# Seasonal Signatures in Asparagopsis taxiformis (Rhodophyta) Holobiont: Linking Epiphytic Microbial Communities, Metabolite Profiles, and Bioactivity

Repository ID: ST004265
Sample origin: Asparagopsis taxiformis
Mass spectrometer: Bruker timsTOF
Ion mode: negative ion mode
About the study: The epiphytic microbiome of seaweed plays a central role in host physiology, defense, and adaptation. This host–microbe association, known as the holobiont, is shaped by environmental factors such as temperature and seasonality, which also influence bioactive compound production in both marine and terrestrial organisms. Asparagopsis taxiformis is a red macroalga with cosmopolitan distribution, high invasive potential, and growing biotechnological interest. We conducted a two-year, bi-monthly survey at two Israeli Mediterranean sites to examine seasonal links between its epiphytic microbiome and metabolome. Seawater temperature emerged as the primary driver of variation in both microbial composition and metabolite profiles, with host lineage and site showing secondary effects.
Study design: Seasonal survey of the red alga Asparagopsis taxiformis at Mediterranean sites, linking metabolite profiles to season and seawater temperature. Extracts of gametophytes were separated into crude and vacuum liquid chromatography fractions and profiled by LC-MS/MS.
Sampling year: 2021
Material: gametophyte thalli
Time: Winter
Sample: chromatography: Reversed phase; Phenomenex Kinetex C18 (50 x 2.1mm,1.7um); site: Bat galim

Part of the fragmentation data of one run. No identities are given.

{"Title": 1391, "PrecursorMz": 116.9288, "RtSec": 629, "MZ": [116.928,100.926], "abundance": [100,50]}

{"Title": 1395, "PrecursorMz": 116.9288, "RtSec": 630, "MZ": [116.929,100.927], "abundance": [100,29]}

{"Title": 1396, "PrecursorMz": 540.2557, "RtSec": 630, "MZ": [126.905,389.256,237.143], "abundance": [100,20,10]}

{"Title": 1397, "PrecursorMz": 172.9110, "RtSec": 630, "MZ": [136.934], "abundance": [100]}

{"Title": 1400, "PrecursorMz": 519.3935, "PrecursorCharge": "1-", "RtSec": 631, "MZ": [473.386,474.390,519.386,459.330,475.390,219.087,473.939], "abundance": [100,93,32,13,12,10,8]}

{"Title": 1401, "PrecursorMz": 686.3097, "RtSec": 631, "MZ": [641.573,642.573,312.290,255.234,436.264,134.896], "abundance": [100,30,28,14,13,12]}

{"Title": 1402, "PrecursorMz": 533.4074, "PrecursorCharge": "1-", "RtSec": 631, "MZ": [473.386,474.387,475.388,126.906], "abundance": [100,36,7,4]}

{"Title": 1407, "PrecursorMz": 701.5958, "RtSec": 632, "MZ": [641.573,642.576,312.292,643.570,456.274,699.421,476.274,516.289,457.272,313.289,369.301], "abundance": [100,51,23,10,8,6,4,4,4,4,4]}

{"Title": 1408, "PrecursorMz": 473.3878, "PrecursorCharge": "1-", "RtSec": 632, "MZ": [473.385,457.356,219.088,387.276], "abundance": [100,15,14,12]}

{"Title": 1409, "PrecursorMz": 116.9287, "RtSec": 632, "MZ": [116.929,100.926], "abundance": [100,46]}

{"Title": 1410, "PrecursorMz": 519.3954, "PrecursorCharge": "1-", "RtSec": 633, "MZ": [473.384,474.386,459.323,475.386,282.247], "abundance": [100,52,19,10,6]}

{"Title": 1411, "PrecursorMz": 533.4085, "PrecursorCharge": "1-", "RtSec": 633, "MZ": [473.386,474.387,475.391,533.403], "abundance": [100,47,7,3]}

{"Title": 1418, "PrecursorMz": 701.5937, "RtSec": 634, "MZ": [641.574,642.576,312.293,643.579,314.299,126.904,643.523,644.221,496.288,253.218], "abundance": [100,55,23,15,6,5,4,4,4,4]}

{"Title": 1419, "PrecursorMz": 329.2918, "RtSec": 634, "MZ": [329.289,313.255,311.279,314.261,283.264,312.285,236.105,222.159,295.245], "abundance": [100,9,7,3,3,2,2,2,1]}

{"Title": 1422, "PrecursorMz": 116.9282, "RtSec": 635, "MZ": [116.929,100.925], "abundance": [100,64]}

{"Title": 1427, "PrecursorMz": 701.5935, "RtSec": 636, "MZ": [641.573,642.576,643.564,643.585,312.292,126.906,426.280,283.267,326.263], "abundance": [100,59,16,13,9,7,6,3,3]}

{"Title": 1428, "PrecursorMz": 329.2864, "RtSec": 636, "MZ": [329.288,311.279,313.256,314.258,283.265,312.283,296.252,261.968], "abundance": [100,14,9,3,3,2,2,2]}

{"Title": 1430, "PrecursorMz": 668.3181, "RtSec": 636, "MZ": [116.928,620.478,621.483,604.448,533.347], "abundance": [100,75,61,51,39]}

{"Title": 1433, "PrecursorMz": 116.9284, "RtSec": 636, "MZ": [116.928,100.925], "abundance": [100,51]}

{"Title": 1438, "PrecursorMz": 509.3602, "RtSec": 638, "MZ": [363.187,126.905], "abundance": [100,93]}

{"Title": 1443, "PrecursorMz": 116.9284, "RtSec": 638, "MZ": [116.929,100.925], "abundance": [100,35]}

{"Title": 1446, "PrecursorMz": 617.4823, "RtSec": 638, "MZ": [601.449,363.185,531.372,617.480,602.453,364.186,532.377,603.447,126.905,116.928,533.375,563.717,564.813,242.216], "abundance": [100,77,64,43,40,38,35,17,16,12,8,8,7,7]}

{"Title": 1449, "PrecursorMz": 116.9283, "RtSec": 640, "MZ": [116.928,100.926], "abundance": [100,58]}

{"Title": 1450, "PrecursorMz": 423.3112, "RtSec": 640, "MZ": [365.285,109.030,365.157,268.272], "abundance": [100,20,3,3]}

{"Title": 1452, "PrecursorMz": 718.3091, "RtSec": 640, "MZ": [312.289,313.293,282.279,126.906,310.272,699.563,328.297,312.273,680.630], "abundance": [100,34,26,23,18,15,15,15,15]}

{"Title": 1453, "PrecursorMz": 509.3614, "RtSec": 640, "MZ": [509.260], "abundance": [100]}

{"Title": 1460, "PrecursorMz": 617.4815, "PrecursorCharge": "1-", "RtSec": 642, "MZ": [601.450,363.184,531.373,602.454,617.478,532.379,603.455,364.183,533.370,142.977,116.930], "abundance": [100,82,67,39,29,17,12,9,7,6,6]}

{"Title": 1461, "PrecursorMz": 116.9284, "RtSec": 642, "MZ": [116.929,100.927], "abundance": [100,69]}

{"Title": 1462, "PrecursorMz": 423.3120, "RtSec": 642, "MZ": [365.285,109.030,365.161,423.315], "abundance": [100,13,4,4]}

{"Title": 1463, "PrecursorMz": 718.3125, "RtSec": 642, "MZ": [312.291,313.299,313.284], "abundance": [100,18,14]}

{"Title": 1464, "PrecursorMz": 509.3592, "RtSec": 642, "MZ": [126.905,433.244], "abundance": [100,73]}

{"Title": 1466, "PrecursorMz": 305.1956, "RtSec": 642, "MZ": [219.087,305.195,289.167,220.091,145.069,290.174], "abundance": [100,40,40,26,20,19]}

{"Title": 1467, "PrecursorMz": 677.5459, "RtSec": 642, "MZ": [126.905], "abundance": [100]}

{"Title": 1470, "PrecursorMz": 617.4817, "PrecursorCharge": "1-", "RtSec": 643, "MZ": [531.374,601.452,363.184,617.482,364.186,602.454,532.377,533.374,603.446,365.184,572.443,283.268,603.468,561.382,113.096], "abundance": [100,88,87,48,35,32,28,16,15,12,8,7,7,7,6]}

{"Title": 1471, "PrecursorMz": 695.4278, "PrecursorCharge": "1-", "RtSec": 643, "MZ": [695.425,365.286], "abundance": [100,14]}

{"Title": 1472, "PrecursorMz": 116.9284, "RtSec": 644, "MZ": [116.928,100.925], "abundance": [100,58]}

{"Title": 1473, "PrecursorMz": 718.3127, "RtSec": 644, "MZ": [312.292,299.203,282.280,313.299,126.905,241.212], "abundance": [100,16,15,15,15,10]}

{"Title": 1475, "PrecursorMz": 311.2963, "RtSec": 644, "MZ": [311.295,274.878], "abundance": [100,17]}

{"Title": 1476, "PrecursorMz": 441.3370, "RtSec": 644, "MZ": [441.336,397.343,365.166,112.986], "abundance": [100,61,43,32]}

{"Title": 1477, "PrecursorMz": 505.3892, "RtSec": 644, "MZ": [459.325,445.355,459.313], "abundance": [100,85,72]}
